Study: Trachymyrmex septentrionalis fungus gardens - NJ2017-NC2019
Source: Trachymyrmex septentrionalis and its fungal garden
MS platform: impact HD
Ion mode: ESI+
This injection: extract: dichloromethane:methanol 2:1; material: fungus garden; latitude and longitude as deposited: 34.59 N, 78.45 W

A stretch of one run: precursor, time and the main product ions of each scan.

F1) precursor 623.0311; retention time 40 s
125.9661 4
269.9235 4
289.9314 6
290.9149 5
291.9290 4
329.9494 5
331.9441 11
351.9522 9
353.9472 4
373.9561 4
393.9646 21
395.9593 4
413.9711 15
415.9669 14
455.9831 18
457.9783 5
475.9900 21
477.9859 36
478.9850 4
540.0040 91
541.0059 10
558.0156 29
623.0315 100

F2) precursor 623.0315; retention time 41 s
269.9239 5
289.9316 7
290.9159 4
291.9256 4
331.9458 10
333.9415 4
351.9515 8
393.9630 22
413.9710 14
415.9675 13
455.9835 15
457.9796 5
475.9906 20
477.9861 34
478.9824 3
540.0043 91
541.0090 8
558.0157 29
559.0165 4
623.0317 100

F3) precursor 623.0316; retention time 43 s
125.9663 4
269.9244 4
289.9316 7
291.9269 4
329.9480 4
331.9447 11
351.9509 9
353.9471 4
393.9640 21
395.9587 4
413.9708 14
415.9679 13
455.9828 18
457.9792 6
475.9902 19
477.9863 36
478.9849 4
540.0040 87
541.0065 9
558.0152 30
623.0316 100

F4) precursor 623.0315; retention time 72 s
269.9233 4
287.9363 4
289.9306 6
290.9171 4
291.9276 4
311.9367 4
329.9481 3
331.9441 9
333.9394 4
351.9504 7
353.9475 4
373.9566 4
393.9635 21
413.9709 12
415.9658 12
455.9821 18
457.9793 5
475.9895 20
477.9855 35
478.9821 4
540.0034 93
541.0074 9
558.0154 31
559.0162 3
623.0315 100

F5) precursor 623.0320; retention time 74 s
269.9241 4
287.9358 5
289.9314 7
290.9167 4
291.9266 5
311.9367 4
331.9439 12
351.9517 8
353.9482 4
393.9632 21
395.9609 4
413.9710 12
415.9662 12
455.9828 19
457.9790 7
475.9896 19
477.9858 38
478.9840 4
540.0038 91
541.0075 9
558.0158 30
623.0317 100

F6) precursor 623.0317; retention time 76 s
125.9663 4
269.9232 4
274.9207 4
287.9370 4
289.9317 6
290.9141 4
329.9480 4
331.9436 12
351.9511 8
353.9456 4
373.9581 4
393.9631 20
395.9583 4
413.9709 14
415.9661 12
455.9833 19
457.9801 5
475.9890 23
477.9853 35
478.9798 4
540.0043 93
541.0066 11
558.0146 30
623.0316 100

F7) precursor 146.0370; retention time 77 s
91.0241 11
104.0207 6
105.0158 6
117.0294 7
118.0384 6
142.9576 6
146.0365 100

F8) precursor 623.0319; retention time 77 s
287.9361 4
289.9329 7
290.9151 4
291.9260 5
311.9366 4
329.9497 5
331.9457 12
333.9409 4
351.9525 9
352.9392 4
353.9471 5
373.9569 4
393.9640 21
395.9604 4
413.9724 12
415.9669 13
455.9832 19
457.9796 6
475.9896 21
477.9853 36
478.9845 5
540.0047 95
541.0062 10
558.0159 30
623.0319 100

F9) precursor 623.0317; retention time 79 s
269.9235 5
287.9353 4
289.9318 6
290.9155 4
291.9282 4
311.9381 4
331.9447 11
351.9515 9
353.9463 4
373.9565 4
391.9672 4
393.9641 22
395.9604 4
413.9707 16
415.9661 13
455.9826 19
457.9807 6
475.9890 22
477.9848 37
540.0039 94
541.0062 12
558.0155 30
623.0309 100

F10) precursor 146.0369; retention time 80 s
91.0241 25
104.0220 15
116.0339 4
118.0368 6
146.0371 100

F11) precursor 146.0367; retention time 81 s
77.0073 6
84.9287 6
91.0252 17
104.0216 20
117.0299 7
118.0355 7
128.0263 6
146.0370 100

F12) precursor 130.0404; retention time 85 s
77.0097 5
102.0182 5
103.0265 18
128.0253 9
130.0399 100

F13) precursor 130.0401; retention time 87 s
77.0068 5
84.9279 4
103.0258 24
104.0277 4
105.0153 5
128.0262 6
130.0398 100

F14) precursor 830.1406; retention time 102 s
207.0835 6
209.0587 5
209.0980 45
211.1162 5
622.0418 6
644.0098 100
645.0128 19
747.0130 6

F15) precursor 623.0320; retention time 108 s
125.9663 4
245.9215 4
269.9260 4
287.9358 4
289.9308 6
290.9149 4
291.9255 4
311.9369 4
329.9500 4
331.9447 12
333.9410 4
351.9516 9
353.9468 5
373.9563 4
393.9643 22
395.9613 5
413.9709 14
415.9668 15
455.9830 18
457.9790 7
475.9890 21
477.9860 36
540.0042 91
541.0074 10
558.0146 30
559.0181 4
623.0316 100

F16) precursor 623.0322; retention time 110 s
269.9246 4
287.9360 4
289.9302 7
291.9266 4
331.9444 11
351.9498 7
353.9463 4
373.9567 4
393.9637 20
395.9593 4
413.9713 16
415.9673 12
455.9825 20
457.9775 5
475.9899 23
477.9851 34
478.9823 4
540.0046 96
541.0084 9
558.0153 31
623.0320 100

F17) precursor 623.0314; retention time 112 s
269.9229 5
287.9365 4
289.9316 7
290.9153 4
291.9279 4
329.9476 4
331.9454 12
351.9506 8
352.9379 4
353.9464 4
373.9568 4
393.9637 23
395.9592 5
413.9706 14
415.9676 13
455.9834 20
457.9793 6
475.9898 22
477.9854 37
478.9812 5
540.0042 99
541.0084 11
558.0141 33
623.0317 100

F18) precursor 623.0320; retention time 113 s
269.9236 5
274.9200 4
287.9355 4
289.9312 6
291.9267 4
331.9437 13
333.9409 4
351.9510 7
353.9490 4
393.9634 23
395.9624 4
413.9712 12
415.9681 14
455.9835 20
457.9784 6
475.9900 21
477.9858 36
478.9851 5
540.0045 100
541.0081 11
558.0157 29
623.0317 97

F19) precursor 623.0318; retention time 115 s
289.9298 6
331.9446 11
351.9511 7
353.9479 4
373.9561 4
393.9641 18
413.9709 11
415.9679 12
455.9823 16
457.9793 6
475.9894 21
477.9848 37
478.9821 4
540.0037 90
541.0046 8
558.0150 31
623.0312 100

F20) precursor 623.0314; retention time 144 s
125.9660 4
269.9250 4
287.9350 4
289.9312 7
290.9145 4
291.9265 5
329.9510 4
331.9435 11
333.9389 5
351.9512 9
353.9470 4
373.9571 4
393.9632 21
413.9712 14
415.9661 13
455.9836 19
457.9790 7
475.9899 21
477.9849 38
478.9827 4
540.0035 89
541.0052 9
558.0143 28
559.0206 4
623.0310 100

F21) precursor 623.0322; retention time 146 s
269.9247 4
287.9355 4
289.9315 7
291.9263 4
329.9472 4
331.9433 10
333.9394 4
351.9510 9
353.9458 5
373.9574 4
393.9639 20
395.9595 4
413.9703 13
415.9655 12
455.9829 19
457.9790 6
475.9899 21
477.9853 33
478.9845 5
540.0043 87
541.0067 10
558.0154 31
623.0317 100

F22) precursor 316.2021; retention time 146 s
81.0387 15
84.0498 12
102.0634 100
103.0670 9
109.0746 6
115.0131 11
123.0919 39
126.0295 5
128.0859 9
159.0941 5
185.0695 5
316.2000 31

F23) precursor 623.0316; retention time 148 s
269.9236 4
287.9337 4
289.9307 6
331.9454 11
333.9403 4
351.9516 7
353.9489 5
373.9574 4
393.9636 18
413.9709 13
415.9661 12
455.9821 16
457.9792 6
475.9897 19
477.9848 30
478.9833 4
540.0040 88
541.0069 10
558.0153 30
623.0320 100

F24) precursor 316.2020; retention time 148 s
81.0421 5
82.0431 5
95.0550 8
102.0637 100
103.0675 6
115.0119 11
121.0742 5
123.0916 35
128.0829 14
137.0363 5
152.0570 7
172.9906 4
316.2015 18

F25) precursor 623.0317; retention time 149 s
269.9246 5
289.9315 6
291.9279 4
329.9497 4
331.9440 11
351.9509 8
353.9462 5
373.9565 5
393.9641 21
413.9706 14
415.9670 13
455.9832 18
457.9784 6
475.9886 20
477.9852 34
478.9834 4
540.0041 95
541.0053 9
558.0154 27
623.0317 100

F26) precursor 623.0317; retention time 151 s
269.9237 5
287.9363 5
289.9317 6
290.9155 4
331.9442 11
333.9390 5
351.9508 7
353.9461 5
373.9568 4
393.9637 19
395.9581 4
413.9710 12
415.9677 11
455.9832 19
457.9791 5
475.9903 19
477.9858 31
478.9825 4
540.0045 90
541.0066 10
558.0148 27
623.0316 100

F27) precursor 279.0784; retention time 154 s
92.0197 23
95.0308 4
107.0338 4
108.0170 67
109.0208 3
110.0326 4
122.0462 9
124.0613 100
125.0468 3
125.0640 8
155.9893 42
186.0139 26
187.0175 3
204.0260 59
205.0279 6
213.0962 21
279.0789 15

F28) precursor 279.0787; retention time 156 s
92.0199 28
93.0258 4
95.0311 6
108.0167 65
109.0208 4
110.0330 4
122.0454 9
123.0531 4
124.0615 100
125.0456 4
125.0645 8
155.9893 46
156.9927 3
186.0139 25
204.0258 50
205.0273 4
213.0968 19
279.0779 12

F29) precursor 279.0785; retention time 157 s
92.0200 29
93.0254 3
95.0309 6
108.0169 62
109.0206 3
110.0329 6
122.0453 9
124.0613 100
125.0484 4
125.0638 8
155.9893 44
186.0138 26
204.0255 50
205.0295 4
213.0968 20
279.0782 10

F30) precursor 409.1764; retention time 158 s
140.0490 6
197.1103 6
229.1034 10
258.1721 5
391.1912 6
407.1871 9
409.1753 100
